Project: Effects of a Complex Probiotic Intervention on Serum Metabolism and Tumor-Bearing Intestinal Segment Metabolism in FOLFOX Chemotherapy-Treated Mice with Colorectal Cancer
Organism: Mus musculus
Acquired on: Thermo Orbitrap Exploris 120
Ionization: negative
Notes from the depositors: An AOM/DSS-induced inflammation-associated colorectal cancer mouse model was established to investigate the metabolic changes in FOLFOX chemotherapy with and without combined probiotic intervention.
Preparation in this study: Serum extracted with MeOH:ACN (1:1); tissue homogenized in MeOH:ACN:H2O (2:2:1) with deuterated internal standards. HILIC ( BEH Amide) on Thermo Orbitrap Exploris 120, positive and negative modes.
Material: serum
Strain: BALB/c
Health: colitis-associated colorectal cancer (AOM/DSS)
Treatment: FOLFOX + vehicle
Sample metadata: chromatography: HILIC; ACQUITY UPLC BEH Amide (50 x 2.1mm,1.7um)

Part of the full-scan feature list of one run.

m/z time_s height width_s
71.014 175 1.3e6 4
239.076 175 1.3e6 4
181.028 175 7.3e5 3
131.034 175 6.2e5 4
149.045 175 4.7e5 10
521.032 175 4.4e5 6
492.118 175 3.9e5 4
243.098 175 3.8e5 11
771.060 175 3.6e5 5
191.019 175 3.5e5 10
85.029 175 3.5e5 10
278.980 175 3.4e5 8
537.005 175 3.3e5 5
646.046 175 3.2e5 5
411.982 175 3.1e5 6
87.008 175 2.7e5 10
379.067 175 2.6e5 8
181.000 175 2.3e5 8
82.029 175 2.3e5 8
809.013 175 1.8e5 3
211.039 175 1.8e5 3
95.013 175 1.8e5 4
396.004 175 1.8e5 4
227.128 175 1.7e5 3
125.024 175 1.5e5 4
286.059 175 1.4e5 3
307.046 175 1.4e5 5
668.029 175 1.3e5 5
897.074 175 1.2e5 4
122.975 175 1.2e5 5
364.091 175 1.2e5 6
83.014 175 1.1e5 4
789.029 175 1.1e5 4
523.028 175 1.0e5 3
491.122 175 9.9e4 3
539.002 175 9.7e4 5
99.008 175 8.9e4 5
115.040 175 8.5e4 16
185.056 175 8.1e4 6
155.046 175 8.1e4 13
648.042 175 6.7e4 5
788.032 175 6.2e4 4
97.029 175 5.9e4 10
163.024 175 5.7e4 4
413.978 175 5.5e4 5
87.045 175 5.3e4 13
126.905 175 4.8e4 14
299.258 175 4.6e4 48
425.109 175 4.4e4 5
88.004 175 4.4e4 11
206.030 175 4.0e4 4
271.003 175 2.0e6 3
119.035 175 2.0e6 4
547.167 175 1.1e6 3
286.977 175 6.9e5 4
332.078 175 6.8e5 5
555.153 175 5.0e5 3
326.108 175 4.4e5 4
119.976 175 3.6e5 6
324.093 175 3.3e5 10
546.171 175 2.8e5 3
206.010 175 2.8e5 8
221.066 175 2.5e5 20
558.985 175 2.3e5 4
554.156 175 2.3e5 3
129.019 175 2.2e5 12
417.999 175 2.0e5 4
116.035 175 1.9e5 3
427.125 175 1.9e5 4
433.973 175 1.8e5 3
331.082 175 1.7e5 4
543.015 175 1.7e5 3
147.029 175 1.7e5 8
105.019 175 1.6e5 8
793.040 175 1.5e5 5
683.999 175 1.5e5 5
202.026 175 1.3e5 28
574.956 175 1.2e5 3
132.867 175 1.2e5 13
205.052 175 1.0e5 10
172.061 175 9.7e4 15
254.220 175 9.3e4 60
103.003 175 8.8e4 7
130.998 175 8.7e4 3
116.928 175 8.7e4 12
221.984 175 8.6e4 6
288.974 175 8.2e4 4
202.071 175 8.1e4 8
82.954 175 8.1e4 4
361.006 175 7.9e4 4
512.142 175 6.9e4 4
94.980 175 6.2e4 15
311.061 175 6.2e4 3
464.107 175 5.9e4 7
193.035 175 5.6e4 11
426.128 175 5.4e4 4
397.114 175 4.9e4 3
394.079 175 3.2e4 5
139.026 176 4.6e5 5
314.064 176 2.6e5 6
155.001 176 1.6e5 46
302.072 176 1.4e5 6
580.969 176 1.3e5 3
283.255 176 1.1e5 6
293.068 176 1.1e5 4
199.010 176 9.9e4 6
466.136 176 8.8e4 4
564.996 176 8.8e4 3
365.088 176 8.7e4 4
363.998 176 7.9e4 4
402.088 176 6.7e4 4
291.026 176 6.2e4 4
298.069 176 5.3e4 6
337.093 176 5.0e4 13
321.064 176 4.3e4 4
136.862 176 3.7e4 4
455.084 176 3.6e4 4
208.984 177 1.0e6 4
209.948 177 1.8e5 3
329.028 177 1.2e5 4
224.958 177 1.1e5 6
210.980 177 5.5e4 3
491.998 177 5.4e4 3
373.060 177 5.3e4 4
330.031 177 5.2e4 4
335.078 177 5.2e4 12
345.001 177 4.0e4 4
182.988 177 3.5e4 4
231.978 177 3.4e4 4
457.235 177 3.3e4 4
374.991 177 3.1e4 4
157.123 177 2.9e4 4
105.989 177 2.8e4 4
213.012 177 7.9e5 3
275.031 177 4.3e5 3
407.130 177 3.6e5 3
267.009 177 1.6e5 3
229.007 177 1.5e5 3
391.135 177 1.1e5 2
398.122 177 1.0e5 6
425.123 177 5.8e4 4
309.057 177 3.3e4 3
293.211 177 2.7e4 4
469.160 177 2.7e4 3
325.088 178 7.1e5 6
102.056 178 4.6e5 4
274.060 178 2.1e5 4
254.014 178 2.1e5 5
145.061 178 1.6e5 3
217.082 178 1.6e5 3
258.082 178 7.1e4 3
236.004 178 4.5e4 5
143.991 178 3.4e4 4
117.068 178 3.4e4 4
331.263 178 2.4e4 4
199.037 179 1.7e5 3
751.901 179 1.3e5 3
316.061 179 6.8e4 6
315.067 179 4.2e4 4
192.033 179 3.7e4 4
158.045 179 3.6e4 6
766.926 180 8.1e5 3
736.915 180 7.7e5 3
162.939 180 4.1e5 3
765.918 180 4.0e5 3
735.908 180 3.9e5 3
87.020 180 1.3e5 6
172.957 180 4.4e4 3
173.009 180 3.9e4 10
528.277 181 1.7e6 3
271.106 181 1.1e6 3
296.134 181 1.1e6 3
260.077 181 1.0e6 5
269.088 181 6.8e5 4
217.022 181 3.8e5 4
244.082 181 3.3e5 5
180.066 181 3.1e5 3
262.092 181 3.0e5 5
223.082 181 2.7e5 3
189.975 181 2.6e5 5
566.233 181 1.8e5 2
177.040 181 1.8e5 5
254.106 181 1.7e5 2
156.052 181 9.9e4 5
135.029 181 9.2e4 9
264.108 181 6.7e4 4
189.066 181 6.5e4 6
188.082 181 6.5e4 5
572.859 181 5.6e4 10
111.031 181 4.9e4 6
196.994 181 4.3e4 6
191.055 181 3.8e4 8
244.058 182 8.2e5 3
113.024 182 4.9e5 3
119.017 182 4.6e5 4
87.008 182 3.3e5 4
198.074 182 2.5e5 3
312.024 182 2.4e5 3
129.019 182 2.4e5 5
249.025 182 2.3e5 4
